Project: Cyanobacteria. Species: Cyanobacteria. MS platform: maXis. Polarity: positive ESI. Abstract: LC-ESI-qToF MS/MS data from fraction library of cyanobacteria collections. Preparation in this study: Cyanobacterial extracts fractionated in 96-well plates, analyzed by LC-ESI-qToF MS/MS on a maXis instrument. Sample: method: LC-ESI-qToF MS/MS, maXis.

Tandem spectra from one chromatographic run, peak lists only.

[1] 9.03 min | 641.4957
mz = 641.495 | height = 999
mz = 639.408 | height = 122
mz = 217.102 | height = 26
mz = 301.179 | height = 22
mz = 305.286 | height = 22
mz = 635.311 | height = 22
mz = 269.963 | height = 21
mz = 332.292 | height = 21
mz = 538.449 | height = 20
mz = 430.916 | height = 20
mz = 483.440 | height = 20
mz = 603.216 | height = 20
mz = 639.905 | height = 20
mz = 271.139 | height = 19

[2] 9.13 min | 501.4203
mz = 501.421 | height = 999
mz = 105.069 | height = 67
mz = 397.356 | height = 44
mz = 336.363 | height = 27
mz = 354.372 | height = 27
mz = 398.358 | height = 19
mz = 226.959 | height = 18
mz = 499.386 | height = 15
mz = 293.296 | height = 14
mz = 363.244 | height = 12
mz = 395.334 | height = 12
mz = 102.045 | height = 11
mz = 396.689 | height = 11
mz = 286.309 | height = 11

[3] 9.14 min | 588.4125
mz = 588.410 | height = 999
mz = 586.464 | height = 144
mz = 586.407 | height = 116
mz = 135.082 | height = 108
mz = 207.934 | height = 106
mz = 456.916 | height = 106
mz = 432.678 | height = 104
mz = 568.482 | height = 102
mz = 557.405 | height = 100
mz = 158.960 | height = 94
mz = 579.899 | height = 94
mz = 239.117 | height = 90
mz = 562.906 | height = 90
mz = 377.793 | height = 88

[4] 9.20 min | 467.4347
mz = 467.436 | height = 999
mz = 398.358 | height = 45
mz = 293.294 | height = 40
mz = 397.355 | height = 40
mz = 265.960 | height = 28
mz = 465.466 | height = 27
mz = 465.413 | height = 24
mz = 396.317 | height = 23
mz = 363.363 | height = 20
mz = 465.226 | height = 19
mz = 465.304 | height = 18
mz = 465.343 | height = 17
mz = 372.800 | height = 17
mz = 420.262 | height = 16

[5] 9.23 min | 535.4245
mz = 533.254 | height = 999
mz = 535.425 | height = 833
mz = 505.260 | height = 99
mz = 370.345 | height = 82
mz = 435.251 | height = 52
mz = 504.208 | height = 51
mz = 105.071 | height = 48
mz = 461.268 | height = 47
mz = 475.251 | height = 44
mz = 434.248 | height = 43
mz = 474.237 | height = 37
mz = 507.269 | height = 32
mz = 388.359 | height = 30
mz = 445.226 | height = 28

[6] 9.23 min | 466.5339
mz = 466.532 | height = 999
mz = 397.357 | height = 227
mz = 105.068 | height = 90
mz = 398.358 | height = 83
mz = 363.377 | height = 62
mz = 463.270 | height = 54
mz = 106.074 | height = 43
mz = 464.396 | height = 42
mz = 385.199 | height = 41
mz = 407.452 | height = 40
mz = 454.214 | height = 35
mz = 275.915 | height = 34
mz = 214.255 | height = 33
mz = 240.273 | height = 33

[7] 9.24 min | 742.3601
mz = 724.348 | height = 999
mz = 725.352 | height = 494
mz = 634.319 | height = 379
mz = 742.361 | height = 363
mz = 635.319 | height = 309
mz = 726.356 | height = 210
mz = 501.229 | height = 197
mz = 651.316 | height = 151
mz = 652.315 | height = 115
mz = 465.222 | height = 90
mz = 623.326 | height = 88
mz = 622.313 | height = 81
mz = 489.271 | height = 78
mz = 502.230 | height = 74

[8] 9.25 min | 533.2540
mz = 533.254 | height = 999
mz = 505.262 | height = 138
mz = 447.210 | height = 83
mz = 506.260 | height = 79
mz = 370.343 | height = 71
mz = 504.219 | height = 69
mz = 461.270 | height = 67
mz = 105.069 | height = 66
mz = 435.249 | height = 60
mz = 371.344 | height = 57
mz = 507.267 | height = 53
mz = 531.387 | height = 46
mz = 445.204 | height = 43
mz = 459.214 | height = 42

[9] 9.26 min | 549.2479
mz = 549.249 | height = 999
mz = 464.219 | height = 185
mz = 419.222 | height = 158
mz = 475.214 | height = 150
mz = 409.205 | height = 141
mz = 410.196 | height = 141
mz = 520.214 | height = 141
mz = 137.109 | height = 136
mz = 481.279 | height = 128
mz = 408.187 | height = 125
mz = 458.185 | height = 121
mz = 290.184 | height = 117
mz = 384.129 | height = 110
mz = 482.426 | height = 110

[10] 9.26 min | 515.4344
mz = 515.434 | height = 999
mz = 429.047 | height = 50
mz = 477.438 | height = 50
mz = 105.081 | height = 45
mz = 378.893 | height = 45
mz = 460.078 | height = 43
mz = 496.325 | height = 41
mz = 456.414 | height = 40
mz = 105.066 | height = 39
mz = 247.164 | height = 38
mz = 281.056 | height = 38
mz = 379.110 | height = 37
mz = 513.335 | height = 36
mz = 369.342 | height = 36

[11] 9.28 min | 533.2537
mz = 533.254 | height = 999
mz = 505.258 | height = 95
mz = 370.345 | height = 51
mz = 506.248 | height = 49
mz = 435.255 | height = 44
mz = 447.227 | height = 42
mz = 105.069 | height = 42
mz = 446.247 | height = 41
mz = 507.271 | height = 41
mz = 509.312 | height = 41
mz = 461.260 | height = 34
mz = 445.202 | height = 34
mz = 530.487 | height = 33
mz = 504.215 | height = 29

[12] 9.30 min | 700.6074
mz = 700.607 | height = 999
mz = 682.599 | height = 76
mz = 226.949 | height = 57
mz = 600.525 | height = 35
mz = 631.540 | height = 35
mz = 614.534 | height = 34
mz = 362.924 | height = 33
mz = 430.914 | height = 32
mz = 665.589 | height = 28
mz = 329.116 | height = 22
mz = 684.598 | height = 21
mz = 635.387 | height = 21
mz = 697.450 | height = 21
mz = 683.610 | height = 21

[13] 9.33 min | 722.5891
mz = 722.590 | height = 999
mz = 635.519 | height = 458
mz = 636.519 | height = 173
mz = 447.891 | height = 137
mz = 664.530 | height = 132
mz = 544.482 | height = 130
mz = 720.506 | height = 128
mz = 663.519 | height = 124
mz = 293.687 | height = 110
mz = 637.529 | height = 103
mz = 160.083 | height = 101
mz = 619.525 | height = 97
mz = 226.949 | height = 96
mz = 679.932 | height = 96

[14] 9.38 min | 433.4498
mz = 433.450 | height = 999
mz = 226.952 | height = 194
mz = 363.374 | height = 165
mz = 293.297 | height = 122
mz = 413.363 | height = 121
mz = 364.373 | height = 106
mz = 148.077 | height = 98
mz = 385.992 | height = 96
mz = 360.658 | height = 91
mz = 430.373 | height = 86
mz = 431.276 | height = 86
mz = 394.259 | height = 84
mz = 431.331 | height = 81
mz = 294.298 | height = 79

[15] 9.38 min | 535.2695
mz = 535.272 | height = 999
mz = 533.255 | height = 216
mz = 520.501 | height = 184
mz = 105.081 | height = 105
mz = 419.340 | height = 103
mz = 239.114 | height = 99
mz = 251.217 | height = 97
mz = 533.440 | height = 97
mz = 500.306 | height = 95
mz = 264.271 | height = 93
mz = 425.858 | height = 93
mz = 492.263 | height = 93
mz = 507.281 | height = 93
mz = 519.241 | height = 91

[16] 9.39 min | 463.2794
mz = 435.847 | height = 999
mz = 373.231 | height = 887
mz = 452.299 | height = 869
mz = 393.206 | height = 851
mz = 315.313 | height = 814
mz = 440.128 | height = 795
mz = 177.119 | height = 777
mz = 449.818 | height = 777
mz = 216.025 | height = 758
mz = 280.076 | height = 703
mz = 406.268 | height = 703
mz = 242.295 | height = 684
mz = 339.157 | height = 666
mz = 334.813 | height = 647

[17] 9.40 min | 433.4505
mz = 433.450 | height = 999
mz = 363.372 | height = 174
mz = 226.951 | height = 119
mz = 431.370 | height = 116
mz = 293.292 | height = 73
mz = 317.249 | height = 55
mz = 133.086 | height = 54
mz = 286.804 | height = 52
mz = 363.160 | height = 52
mz = 145.103 | height = 49
mz = 395.291 | height = 48
mz = 412.384 | height = 48
mz = 364.378 | height = 47
mz = 403.280 | height = 47

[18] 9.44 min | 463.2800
mz = 463.277 | height = 999
mz = 461.307 | height = 443
mz = 397.351 | height = 351
mz = 105.071 | height = 344
mz = 242.276 | height = 337
mz = 404.825 | height = 337
mz = 285.051 | height = 324
mz = 327.932 | height = 317
mz = 288.918 | height = 284
mz = 232.131 | height = 265
mz = 337.163 | height = 265
mz = 371.173 | height = 265
mz = 460.458 | height = 265
mz = 394.211 | height = 258

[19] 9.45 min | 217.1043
mz = 217.104 | height = 999
mz = 215.125 | height = 68
mz = 215.084 | height = 43
mz = 135.003 | height = 40
mz = 162.112 | height = 40

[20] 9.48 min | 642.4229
mz = 642.421 | height = 999
mz = 639.408 | height = 444
mz = 639.950 | height = 200
mz = 640.404 | height = 145
mz = 640.491 | height = 141
mz = 531.842 | height = 91
mz = 454.265 | height = 86
mz = 158.970 | height = 84
mz = 239.138 | height = 84
mz = 362.925 | height = 84
mz = 631.439 | height = 82
mz = 226.952 | height = 81
mz = 605.402 | height = 81
mz = 163.117 | height = 79

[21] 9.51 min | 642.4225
mz = 642.421 | height = 999
mz = 639.408 | height = 609
mz = 640.411 | height = 288
mz = 640.547 | height = 175
mz = 519.209 | height = 104
mz = 287.134 | height = 97
mz = 636.400 | height = 97
mz = 639.985 | height = 97
mz = 313.284 | height = 90
mz = 401.352 | height = 88
mz = 485.828 | height = 87
mz = 482.426 | height = 82
mz = 511.263 | height = 82
mz = 640.600 | height = 82

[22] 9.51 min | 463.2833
mz = 463.287 | height = 999
mz = 221.917 | height = 394
mz = 428.816 | height = 380
mz = 393.221 | height = 360
mz = 325.135 | height = 353
mz = 226.956 | height = 306
mz = 421.200 | height = 306
mz = 167.070 | height = 299
mz = 334.016 | height = 299
mz = 392.778 | height = 299
mz = 389.460 | height = 285
mz = 461.372 | height = 285
mz = 445.686 | height = 265
mz = 245.059 | height = 258

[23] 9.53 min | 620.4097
mz = 620.408 | height = 999
mz = 617.437 | height = 163
mz = 617.932 | height = 111
mz = 613.682 | height = 82
mz = 617.623 | height = 80
mz = 272.096 | height = 77
mz = 615.365 | height = 77
mz = 618.434 | height = 74
mz = 341.996 | height = 71
mz = 283.182 | height = 69
mz = 336.268 | height = 67
mz = 560.190 | height = 67
mz = 567.231 | height = 67
mz = 609.912 | height = 67

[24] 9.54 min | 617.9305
mz = 617.935 | height = 999
mz = 226.949 | height = 845
mz = 358.258 | height = 659
mz = 381.236 | height = 626
mz = 606.934 | height = 593
mz = 144.077 | height = 571
mz = 177.119 | height = 571
mz = 197.150 | height = 560
mz = 609.936 | height = 560
mz = 219.956 | height = 549
mz = 211.236 | height = 538
mz = 614.303 | height = 538
mz = 584.491 | height = 516
mz = 329.142 | height = 505

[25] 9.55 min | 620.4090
mz = 620.411 | height = 999
mz = 617.929 | height = 158
mz = 618.429 | height = 135
mz = 618.367 | height = 74
mz = 606.459 | height = 65
mz = 617.475 | height = 64
mz = 422.097 | height = 61
mz = 617.370 | height = 60
mz = 64.071 | height = 49
mz = 606.426 | height = 48
mz = 407.414 | height = 48
mz = 402.828 | height = 45
mz = 128.031 | height = 44
mz = 232.133 | height = 44

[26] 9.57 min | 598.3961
mz = 598.395 | height = 999
mz = 595.388 | height = 211
mz = 362.929 | height = 139
mz = 226.949 | height = 126
mz = 596.388 | height = 125
mz = 596.473 | height = 85
mz = 596.420 | height = 81
mz = 588.399 | height = 69
mz = 526.298 | height = 66
mz = 325.261 | height = 64
mz = 377.213 | height = 64
mz = 199.083 | height = 61
mz = 289.181 | height = 61
mz = 565.262 | height = 61

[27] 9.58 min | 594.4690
mz = 594.469 | height = 999
mz = 188.102 | height = 481
mz = 456.839 | height = 458
mz = 535.318 | height = 314
mz = 587.405 | height = 310
mz = 301.221 | height = 301
mz = 274.188 | height = 268
mz = 221.138 | height = 259
mz = 532.329 | height = 259
mz = 576.253 | height = 245
mz = 592.302 | height = 245
mz = 254.143 | height = 240
mz = 378.315 | height = 240
mz = 408.380 | height = 231

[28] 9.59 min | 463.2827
mz = 463.280 | height = 999
mz = 336.362 | height = 656
mz = 133.088 | height = 535
mz = 226.953 | height = 494
mz = 347.888 | height = 494
mz = 397.347 | height = 474
mz = 296.727 | height = 424
mz = 389.212 | height = 424
mz = 112.010 | height = 414
mz = 155.012 | height = 414
mz = 283.266 | height = 414
mz = 305.867 | height = 414
mz = 461.304 | height = 414
mz = 182.902 | height = 404

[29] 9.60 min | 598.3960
mz = 598.398 | height = 999
mz = 595.375 | height = 230
mz = 596.387 | height = 178
mz = 595.473 | height = 140
mz = 587.903 | height = 128
mz = 596.479 | height = 72
mz = 362.933 | height = 63
mz = 587.398 | height = 63
mz = 318.143 | height = 62
mz = 596.540 | height = 61
mz = 329.745 | height = 60
mz = 534.724 | height = 60
mz = 514.377 | height = 59
mz = 539.382 | height = 58

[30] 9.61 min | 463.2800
mz = 463.284 | height = 999
mz = 158.961 | height = 336
mz = 461.317 | height = 239
mz = 210.993 | height = 214
mz = 461.478 | height = 210
mz = 390.073 | height = 206
mz = 247.198 | height = 201
mz = 444.334 | height = 189
mz = 330.899 | height = 185
mz = 169.047 | height = 180
mz = 155.010 | height = 176
mz = 283.255 | height = 176
mz = 341.308 | height = 176
mz = 388.314 | height = 172

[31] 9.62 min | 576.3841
mz = 576.384 | height = 999
mz = 574.279 | height = 356
mz = 574.404 | height = 145
mz = 254.140 | height = 117
mz = 565.899 | height = 107
mz = 573.335 | height = 100
mz = 565.394 | height = 90
mz = 122.064 | height = 84
mz = 234.977 | height = 78
mz = 439.268 | height = 76
mz = 550.264 | height = 76
mz = 105.071 | height = 70
mz = 573.598 | height = 69
mz = 232.130 | height = 67

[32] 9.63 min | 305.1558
mz = 305.157 | height = 999
mz = 303.103 | height = 106
mz = 283.701 | height = 85
mz = 219.994 | height = 69
mz = 303.155 | height = 68
mz = 121.108 | height = 65
mz = 196.870 | height = 60
mz = 303.231 | height = 57
mz = 270.896 | height = 55

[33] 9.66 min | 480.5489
mz = 480.547 | height = 999
mz = 411.386 | height = 239
mz = 377.387 | height = 191
mz = 478.454 | height = 188
mz = 266.105 | height = 169
mz = 451.258 | height = 156
mz = 445.791 | height = 150
mz = 226.947 | height = 137
mz = 250.173 | height = 126
mz = 395.223 | height = 124
mz = 439.744 | height = 124
mz = 246.967 | height = 118
mz = 445.224 | height = 118
mz = 478.765 | height = 118

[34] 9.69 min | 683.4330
mz = 683.434 | height = 999
mz = 308.253 | height = 180
mz = 614.530 | height = 134
mz = 668.583 | height = 129
mz = 680.515 | height = 127
mz = 233.245 | height = 120
mz = 251.198 | height = 115
mz = 147.102 | height = 113
mz = 236.101 | height = 111
mz = 105.067 | height = 108
mz = 118.093 | height = 108
mz = 174.128 | height = 108
mz = 233.217 | height = 108
mz = 281.266 | height = 106

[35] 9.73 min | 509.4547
mz = 509.452 | height = 999
mz = 507.328 | height = 482
mz = 177.110 | height = 170
mz = 465.807 | height = 132
mz = 351.677 | height = 125
mz = 288.235 | height = 119
mz = 398.840 | height = 117
mz = 442.720 | height = 117
mz = 507.176 | height = 113
mz = 506.508 | height = 108
mz = 384.215 | height = 106
mz = 109.103 | height = 102
mz = 441.282 | height = 102
mz = 449.227 | height = 102

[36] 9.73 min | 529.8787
mz = 395.224 | height = 999
mz = 521.370 | height = 727
mz = 527.290 | height = 699
mz = 527.491 | height = 601
mz = 523.376 | height = 592
mz = 232.145 | height = 572
mz = 395.734 | height = 572
mz = 254.146 | height = 562
mz = 314.249 | height = 562
mz = 451.448 | height = 543
mz = 491.384 | height = 514
mz = 381.284 | height = 504
mz = 418.212 | height = 485
mz = 491.332 | height = 485

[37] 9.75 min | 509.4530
mz = 509.454 | height = 999
mz = 507.322 | height = 125
mz = 507.800 | height = 100
mz = 232.128 | height = 45
mz = 195.176 | height = 35
mz = 144.078 | height = 32
mz = 438.405 | height = 30
mz = 499.352 | height = 28
mz = 327.194 | height = 27
mz = 226.952 | height = 26
mz = 447.789 | height = 24
mz = 506.344 | height = 23
mz = 124.082 | height = 22
mz = 474.303 | height = 22

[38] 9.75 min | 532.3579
mz = 532.355 | height = 999
mz = 529.445 | height = 214
mz = 465.214 | height = 143
mz = 529.392 | height = 131
mz = 529.538 | height = 131
mz = 530.457 | height = 129
mz = 521.870 | height = 119
mz = 529.804 | height = 115
mz = 329.234 | height = 113
mz = 447.204 | height = 113
mz = 134.093 | height = 107
mz = 265.972 | height = 107
mz = 334.270 | height = 107
mz = 396.228 | height = 101

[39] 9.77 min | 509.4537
mz = 509.453 | height = 999
mz = 499.357 | height = 63
mz = 507.320 | height = 60
mz = 254.139 | height = 36
mz = 507.802 | height = 33
mz = 336.260 | height = 32
mz = 188.099 | height = 31
mz = 306.894 | height = 22
mz = 373.209 | height = 21
mz = 320.192 | height = 21
mz = 438.405 | height = 21
mz = 166.090 | height = 20
mz = 210.117 | height = 20
mz = 380.284 | height = 19

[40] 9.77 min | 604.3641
mz = 604.364 | height = 999
mz = 461.234 | height = 336
mz = 601.451 | height = 289
mz = 576.364 | height = 203
mz = 448.212 | height = 156
mz = 577.371 | height = 125
mz = 109.103 | height = 117
mz = 476.508 | height = 117
mz = 401.928 | height = 113
mz = 518.259 | height = 113
mz = 141.125 | height = 107
mz = 445.203 | height = 107
mz = 472.268 | height = 106
mz = 592.975 | height = 106

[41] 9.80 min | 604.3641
mz = 604.364 | height = 999
mz = 576.371 | height = 127
mz = 447.209 | height = 117
mz = 517.259 | height = 101
mz = 461.233 | height = 82
mz = 475.248 | height = 76
mz = 462.233 | height = 64
mz = 476.251 | height = 64
mz = 433.200 | height = 61
mz = 461.464 | height = 61
mz = 601.057 | height = 60
mz = 447.246 | height = 56
mz = 401.940 | height = 55
mz = 573.857 | height = 49

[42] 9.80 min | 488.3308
mz = 488.331 | height = 999
mz = 433.434 | height = 235
mz = 485.787 | height = 222
mz = 485.295 | height = 159
mz = 451.448 | height = 141
mz = 232.127 | height = 117
mz = 188.123 | height = 102
mz = 478.330 | height = 102
mz = 436.453 | height = 92
mz = 486.759 | height = 92
mz = 163.150 | height = 90
mz = 210.121 | height = 90
mz = 131.002 | height = 85
mz = 308.354 | height = 85

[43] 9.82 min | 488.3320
mz = 488.332 | height = 999
mz = 485.295 | height = 98
mz = 485.792 | height = 69
mz = 433.438 | height = 57
mz = 351.197 | height = 55
mz = 477.347 | height = 46
mz = 226.950 | height = 44
mz = 486.299 | height = 42
mz = 477.841 | height = 37
mz = 478.835 | height = 35
mz = 478.342 | height = 33
mz = 464.082 | height = 32
mz = 415.428 | height = 32
mz = 452.278 | height = 32

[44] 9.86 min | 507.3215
mz = 507.321 | height = 999
mz = 504.498 | height = 692
mz = 438.404 | height = 417
mz = 95.089 | height = 298
mz = 504.821 | height = 247
mz = 140.054 | height = 229
mz = 177.116 | height = 229
mz = 245.050 | height = 229
mz = 437.230 | height = 229
mz = 505.326 | height = 229
mz = 286.248 | height = 225
mz = 282.172 | height = 220
mz = 504.243 | height = 220
mz = 243.150 | height = 215

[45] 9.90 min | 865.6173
mz = 865.615 | height = 999
mz = 226.951 | height = 192
mz = 437.286 | height = 123
mz = 320.857 | height = 121
mz = 549.250 | height = 117
mz = 242.155 | height = 102
mz = 456.321 | height = 100
mz = 405.125 | height = 94
mz = 782.016 | height = 92
mz = 260.885 | height = 90
mz = 306.899 | height = 90
mz = 330.248 | height = 90
mz = 337.141 | height = 90
mz = 150.106 | height = 89

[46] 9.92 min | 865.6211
mz = 865.621 | height = 999
mz = 226.950 | height = 125
mz = 320.869 | height = 85
mz = 430.926 | height = 73
mz = 660.794 | height = 69
mz = 862.552 | height = 65
mz = 796.777 | height = 59
mz = 861.657 | height = 56
mz = 807.057 | height = 46
mz = 158.966 | height = 45
mz = 175.132 | height = 44
mz = 317.220 | height = 44
mz = 295.699 | height = 43
mz = 428.865 | height = 42

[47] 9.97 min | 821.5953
mz = 821.596 | height = 999
mz = 817.526 | height = 136
mz = 115.074 | height = 60
mz = 265.963 | height = 60
mz = 365.263 | height = 59
mz = 622.410 | height = 58
mz = 818.495 | height = 58
mz = 819.589 | height = 56
mz = 226.949 | height = 54
mz = 611.476 | height = 54
mz = 683.909 | height = 53
mz = 597.953 | height = 51
mz = 193.116 | height = 50
mz = 273.257 | height = 48

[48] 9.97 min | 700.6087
mz = 700.604 | height = 999
mz = 430.919 | height = 323
mz = 682.600 | height = 198
mz = 683.597 | height = 188
mz = 226.953 | height = 173
mz = 697.414 | height = 163
mz = 158.964 | height = 129
mz = 600.522 | height = 127
mz = 698.598 | height = 120
mz = 698.494 | height = 119
mz = 362.934 | height = 113
mz = 601.534 | height = 103
mz = 549.362 | height = 98
mz = 405.265 | height = 95

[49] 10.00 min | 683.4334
mz = 683.433 | height = 999
mz = 660.359 | height = 118
mz = 158.972 | height = 115
mz = 263.169 | height = 101
mz = 436.287 | height = 101
mz = 668.586 | height = 101
mz = 201.132 | height = 92
mz = 612.529 | height = 89
mz = 679.455 | height = 89
mz = 172.108 | height = 87
mz = 430.920 | height = 87
mz = 679.356 | height = 85
mz = 161.120 | height = 84
mz = 186.119 | height = 84

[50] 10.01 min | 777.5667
mz = 777.568 | height = 999
mz = 441.293 | height = 137
mz = 226.951 | height = 106
mz = 775.419 | height = 95
mz = 774.890 | height = 86
mz = 454.778 | height = 82
mz = 775.501 | height = 81
mz = 229.138 | height = 75
mz = 223.140 | height = 72
mz = 547.436 | height = 70
mz = 303.290 | height = 67
mz = 727.940 | height = 67
mz = 472.355 | height = 63
mz = 469.931 | height = 62

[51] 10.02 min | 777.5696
mz = 777.568 | height = 999
mz = 441.296 | height = 330
mz = 414.261 | height = 136
mz = 344.230 | height = 130
mz = 272.839 | height = 121
mz = 775.450 | height = 117
mz = 430.916 | height = 104
mz = 775.888 | height = 100
mz = 241.066 | height = 92
mz = 308.106 | height = 92
mz = 401.296 | height = 92
mz = 444.275 | height = 90
mz = 640.453 | height = 90
mz = 158.962 | height = 89

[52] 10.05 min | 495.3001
mz = 495.299 | height = 999
mz = 226.950 | height = 77
mz = 158.963 | height = 63
mz = 400.233 | height = 31
mz = 441.436 | height = 29
mz = 492.537 | height = 26
mz = 439.381 | height = 24
mz = 492.553 | height = 24
mz = 342.328 | height = 23
mz = 493.278 | height = 23
mz = 440.432 | height = 22
mz = 140.926 | height = 22
mz = 189.096 | height = 22
mz = 493.169 | height = 22

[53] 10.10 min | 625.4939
mz = 623.417 | height = 999
mz = 475.278 | height = 866
mz = 623.305 | height = 786
mz = 347.216 | height = 719
mz = 371.199 | height = 706
mz = 385.272 | height = 693
mz = 557.347 | height = 679
mz = 413.256 | height = 653
mz = 537.308 | height = 639
mz = 595.230 | height = 639
mz = 622.503 | height = 626
mz = 158.967 | height = 613
mz = 217.122 | height = 613
mz = 350.800 | height = 613

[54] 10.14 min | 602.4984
mz = 602.498 | height = 999
mz = 584.484 | height = 448
mz = 272.262 | height = 258
mz = 585.493 | height = 186
mz = 330.264 | height = 164
mz = 226.954 | height = 148
mz = 401.945 | height = 144
mz = 294.250 | height = 140
mz = 313.252 | height = 105
mz = 356.287 | height = 104
mz = 273.261 | height = 102
mz = 312.257 | height = 86
mz = 599.380 | height = 80
mz = 116.069 | height = 78

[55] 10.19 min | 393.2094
mz = 393.207 | height = 999
mz = 149.025 | height = 164
mz = 374.716 | height = 102
mz = 86.865 | height = 76
mz = 373.231 | height = 68
mz = 367.207 | height = 66
mz = 385.382 | height = 66
mz = 391.127 | height = 64
mz = 226.944 | height = 63
mz = 385.757 | height = 59
mz = 390.258 | height = 58
mz = 374.674 | height = 56
mz = 390.167 | height = 56
mz = 391.300 | height = 55

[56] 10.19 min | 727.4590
mz = 727.463 | height = 999
mz = 725.584 | height = 206
mz = 252.878 | height = 138
mz = 226.958 | height = 126
mz = 592.820 | height = 119
mz = 486.342 | height = 117
mz = 724.585 | height = 115
mz = 641.360 | height = 114
mz = 339.890 | height = 108
mz = 725.322 | height = 108
mz = 388.847 | height = 107
mz = 518.823 | height = 103
mz = 113.063 | height = 100
mz = 524.866 | height = 100

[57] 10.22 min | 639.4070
mz = 639.401 | height = 999
mz = 637.276 | height = 248
mz = 283.264 | height = 194
mz = 477.228 | height = 121
mz = 569.306 | height = 121
mz = 615.266 | height = 121
mz = 247.186 | height = 117
mz = 284.282 | height = 117
mz = 471.024 | height = 111
mz = 636.712 | height = 111
mz = 229.141 | height = 107
mz = 532.095 | height = 107
mz = 227.193 | height = 105
mz = 327.263 | height = 105

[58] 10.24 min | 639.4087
mz = 639.408 | height = 999
mz = 283.259 | height = 200
mz = 637.263 | height = 178
mz = 569.311 | height = 176
mz = 571.314 | height = 160
mz = 284.270 | height = 136
mz = 607.363 | height = 136
mz = 117.098 | height = 134
mz = 637.780 | height = 129
mz = 548.354 | height = 120
mz = 317.192 | height = 118
mz = 550.318 | height = 118
mz = 637.557 | height = 118
mz = 493.261 | height = 111

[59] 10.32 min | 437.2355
mz = 437.233 | height = 999
mz = 258.092 | height = 118
mz = 355.258 | height = 93
mz = 237.108 | height = 91
mz = 435.348 | height = 86
mz = 252.881 | height = 84
mz = 351.103 | height = 82
mz = 354.122 | height = 81
mz = 365.363 | height = 81
mz = 435.211 | height = 81
mz = 333.307 | height = 79
mz = 301.155 | height = 75
mz = 247.201 | height = 70
mz = 290.011 | height = 68

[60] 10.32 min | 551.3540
mz = 551.351 | height = 999
mz = 549.355 | height = 145
mz = 529.005 | height = 115
mz = 535.465 | height = 115
mz = 485.286 | height = 113
mz = 227.962 | height = 107
mz = 484.294 | height = 98
mz = 277.912 | height = 96
mz = 461.274 | height = 96
mz = 548.853 | height = 94
mz = 216.926 | height = 92
mz = 547.492 | height = 90
mz = 415.043 | height = 86
mz = 286.891 | height = 84
